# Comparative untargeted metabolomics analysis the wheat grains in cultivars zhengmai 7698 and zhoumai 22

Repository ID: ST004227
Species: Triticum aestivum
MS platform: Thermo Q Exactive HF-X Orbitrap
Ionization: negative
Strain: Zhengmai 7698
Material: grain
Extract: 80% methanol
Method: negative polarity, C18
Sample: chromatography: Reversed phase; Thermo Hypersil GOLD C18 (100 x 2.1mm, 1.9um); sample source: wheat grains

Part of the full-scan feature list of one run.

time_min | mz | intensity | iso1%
5.45 | 709.1763 | 1.4e6 | -
5.45 | 609.2394 | 1.4e6 | -
5.45 | 501.1616 | 1.3e6 | -
5.45 | 351.0835 | 1.3e6 | -
5.45 | 421.1637 | 1.1e6 | -
5.46 | 595.2042 | 3.2e6 | -
5.46 | 429.0995 | 3.2e6 | -
5.46 | 467.1773 | 2.8e6 | -
5.46 | 387.1664 | 2.7e6 | -
5.46 | 385.1872 | 2.7e6 | -
5.46 | 511.2401 | 2.6e6 | -
5.46 | 590.2106 | 2.2e6 | -
5.46 | 769.2217 | 2.1e6 | -
5.46 | 570.1738 | 1.8e6 | -
5.46 | 363.1668 | 1.7e6 | -
5.46 | 250.0722 | 1.7e6 | -
5.46 | 243.0487 | 1.6e6 | -
5.46 | 272.9806 | 1.6e6 | -
5.46 | 799.2314 | 1.5e6 | -
5.46 | 611.2572 | 1.5e6 | -
5.46 | 721.2369 | 1.3e6 | -
5.46 | 533.1655 | 1.2e6 | -
5.46 | 437.1436 | 1.2e6 | -
5.46 | 315.1076 | 1.2e6 | -
5.46 | 608.1712 | 1.2e6 | -
5.46 | 561.2197 | 1.2e6 | -
5.46 | 371.1345 | 1.1e6 | -
5.46 | 387.0952 | 1.1e6 | -
5.47 | 159.0655 | 5.2e6 | -
5.47 | 427.1976 | 5.0e6 | 25
5.47 | 461.1099 | 4.4e6 | -
5.47 | 481.1390 | 2.6e6 | -
5.47 | 473.2035 | 2.5e6 | -
5.47 | 385.0935 | 2.4e6 | -
5.47 | 502.0945 | 1.9e6 | -
5.47 | 349.1270 | 1.8e6 | -
5.47 | 579.2089 | 1.7e6 | -
5.47 | 465.1983 | 1.7e6 | -
5.47 | 395.0966 | 1.6e6 | -
5.47 | 537.1607 | 1.5e6 | -
